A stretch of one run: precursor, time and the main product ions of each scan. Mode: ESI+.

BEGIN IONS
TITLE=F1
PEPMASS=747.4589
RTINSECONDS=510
299.2008 100
271.2056 76
359.2204 58
331.2257 46
377.2325 37
317.2089 37
253.1944 36
127.1104 25
300.2012 22
272.2053 14
END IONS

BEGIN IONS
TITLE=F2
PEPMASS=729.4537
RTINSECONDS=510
299.1998 100
271.2057 73
253.1964 40
317.2087 32
359.2176 31
127.1124 26
331.2302 25
377.2287 24
300.2089 19
131.0820 18
END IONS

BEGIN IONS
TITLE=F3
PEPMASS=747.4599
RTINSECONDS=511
299.2004 100
271.2046 72
359.2220 57
331.2254 40
377.2310 34
253.1936 31
317.2110 29
300.2028 22
127.1110 19
272.2065 16
END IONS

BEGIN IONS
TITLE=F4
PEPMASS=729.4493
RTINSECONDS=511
299.1996 100
271.2045 42
253.1939 32
317.2092 30
331.2263 27
359.2191 26
300.2072 19
127.1109 17
377.2334 14
272.2083 13
END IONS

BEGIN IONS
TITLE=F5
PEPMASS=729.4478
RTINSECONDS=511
299.2003 100
271.2067 42
253.1952 40
359.2220 30
317.2120 27
331.2317 25
300.2085 25
127.1093 17
377.2297 17
335.2326 10
END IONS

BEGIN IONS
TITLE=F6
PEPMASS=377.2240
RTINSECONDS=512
131.0843 100
299.2015 76
185.1308 73
253.1986 39
271.2035 36
127.1134 32
143.0855 31
145.0995 29
109.1030 25
71.0504 21
END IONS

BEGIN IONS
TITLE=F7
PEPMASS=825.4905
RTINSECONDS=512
299.1988 100
377.2314 83
359.2227 77
271.2037 51
331.2289 41
317.2114 35
378.2372 29
253.1926 24
127.1104 22
300.2053 19
END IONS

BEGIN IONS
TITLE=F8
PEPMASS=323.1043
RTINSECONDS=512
177.0552 100
145.0282 25
178.0589 13
117.0351 4
83.0483 3
146.0377 3
149.0626 2
END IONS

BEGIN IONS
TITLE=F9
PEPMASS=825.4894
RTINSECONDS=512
299.1995 100
377.2322 93
359.2205 76
271.2049 64
331.2264 42
317.2106 33
253.1955 25
378.2392 24
360.2235 20
300.2040 20
END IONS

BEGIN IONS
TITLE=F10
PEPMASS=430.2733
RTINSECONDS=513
299.1990 100
131.0858 65
271.2059 59
127.1113 48
185.1317 38
253.1943 37
109.1002 28
300.2035 22
145.1016 16
197.1299 13
END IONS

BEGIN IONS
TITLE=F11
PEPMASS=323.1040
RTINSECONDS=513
177.0545 100
145.0279 27
178.0570 14
117.0331 4
149.0587 3
137.0576 2
END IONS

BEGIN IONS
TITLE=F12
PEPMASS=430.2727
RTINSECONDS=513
299.2018 100
271.2067 73
127.1121 67
131.0852 65
253.1958 47
185.1313 38
300.2063 32
145.1007 27
109.1010 22
272.2039 18
END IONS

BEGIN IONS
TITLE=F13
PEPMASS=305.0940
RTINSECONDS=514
177.0534 100
145.0304 44
178.0582 14
146.0272 13
117.0327 9
247.1081 6
161.0900 6
END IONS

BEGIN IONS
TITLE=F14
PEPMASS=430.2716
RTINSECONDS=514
299.2000 100
131.0848 66
271.2060 66
127.1108 54
185.1330 30
300.2062 22
253.1996 20
109.1004 17
197.1316 14
132.0869 13
END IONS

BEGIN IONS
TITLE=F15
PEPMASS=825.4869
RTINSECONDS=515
377.2306 100
299.1996 91
359.2206 82
271.2026 51
317.2089 31
331.2271 29
127.1126 28
378.2340 26
300.2057 26
253.1962 19
END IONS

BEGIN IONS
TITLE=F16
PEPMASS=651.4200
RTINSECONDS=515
299.2002 100
317.2102 49
271.2042 38
281.1927 22
253.1932 18
300.2047 18
243.1364 14
187.0778 13
318.2097 9
109.1029 9
END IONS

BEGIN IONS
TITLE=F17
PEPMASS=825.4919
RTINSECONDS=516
299.2016 100
377.2293 74
359.2222 66
271.2056 64
317.2103 24
300.2042 22
331.2327 21
127.1107 21
253.1935 14
378.2332 14
END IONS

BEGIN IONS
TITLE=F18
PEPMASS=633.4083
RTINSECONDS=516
299.2010 100
271.2045 46
281.1892 33
317.2109 33
300.2050 24
253.1962 21
243.1405 13
243.2100 13
109.1002 12
261.1504 10
END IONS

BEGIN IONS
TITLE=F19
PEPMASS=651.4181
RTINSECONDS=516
299.2002 100
317.2093 38
271.2068 36
253.1942 29
300.2015 28
281.1893 19
109.0996 16
243.1400 14
335.2201 10
187.0765 10
END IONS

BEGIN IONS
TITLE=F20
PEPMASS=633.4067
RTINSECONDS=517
299.2003 100
271.2056 43
317.2113 36
281.1903 32
253.1951 23
300.2025 23
243.2090 15
109.1012 11
261.1467 10
243.1404 8
END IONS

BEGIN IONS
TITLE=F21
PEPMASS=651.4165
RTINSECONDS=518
299.2012 100
253.1946 49
317.2082 32
271.2051 29
300.2043 20
281.1882 17
243.1396 12
197.1329 9
109.1012 9
335.2244 9
END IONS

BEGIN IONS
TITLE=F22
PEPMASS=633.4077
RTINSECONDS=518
299.2003 100
271.2057 45
281.1896 31
317.2104 29
300.2025 19
253.1953 19
261.1467 11
243.2088 11
243.1363 9
109.1013 9
END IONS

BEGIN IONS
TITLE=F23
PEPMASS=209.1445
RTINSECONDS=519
151.1121 100
107.0840 12
152.1125 10
105.0683 9
109.1000 8
121.1005 8
91.0549 7
109.0628 7
95.0843 7
131.0866 6
END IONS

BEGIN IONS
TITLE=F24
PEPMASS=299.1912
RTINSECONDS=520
145.1002 100
109.1015 90
253.1958 79
131.0850 74
105.0686 70
119.0848 70
91.0533 65
95.0848 62
143.0842 56
107.0860 54
END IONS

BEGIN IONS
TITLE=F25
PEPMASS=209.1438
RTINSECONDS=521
151.1118 100
107.0833 13
152.1124 13
81.0707 11
109.1009 9
71.0494 8
93.0674 6
95.0867 6
83.0482 5
123.0768 5
END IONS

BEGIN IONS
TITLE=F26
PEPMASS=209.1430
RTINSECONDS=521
151.1123 100
107.0861 15
109.0680 12
121.1010 11
123.1195 9
79.0511 8
81.0687 8
93.0750 7
123.0798 7
135.0806 7
END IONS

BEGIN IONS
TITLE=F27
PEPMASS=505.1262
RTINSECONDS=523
301.0739 100
302.0710 32
127.0406 15
97.0286 15
187.0552 8
327.1913 6
85.0265 5
303.0779 5
339.1557 5
286.0630 4
END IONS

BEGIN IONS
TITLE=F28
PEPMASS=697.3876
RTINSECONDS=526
285.1859 100
313.1776 99
314.1814 23
286.1882 20
349.2018 18
295.1626 17
331.1926 17
229.1243 14
249.1112 13
275.1168 13
END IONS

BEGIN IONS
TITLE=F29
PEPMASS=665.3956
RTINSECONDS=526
313.1779 100
299.2001 90
285.1868 88
253.1955 80
300.2024 25
159.1178 23
317.2077 23
314.1771 21
109.0984 19
229.1243 19
END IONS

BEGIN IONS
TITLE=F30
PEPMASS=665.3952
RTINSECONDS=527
299.1998 100
285.1855 74
313.1765 68
253.1927 64
159.1183 37
286.1862 28
254.1976 25
229.1223 22
300.1986 22
331.1907 21
END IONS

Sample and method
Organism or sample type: Eremophila crenulata
MS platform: micrOTOF-Q II
Study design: Leaf extracts of 291 species and subspecies of the plant tribe Myoporeae, mainly Eremophila, were profiled by untargeted LC-MS/MS to build a molecular network of chemical diversity. Samples are grouped by phylogenetic clade, leaf traits, pollination, distribution and traditional use. Pooled QC samples are included.
Sample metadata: setting: eremean; phylogenetic clade: h11; material: leaf extract
Title: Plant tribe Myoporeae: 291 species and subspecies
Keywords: Eremophila, Scrophulariaceae, Myoporeae, diterpenoid, serrulatane, viscidane
MassIVE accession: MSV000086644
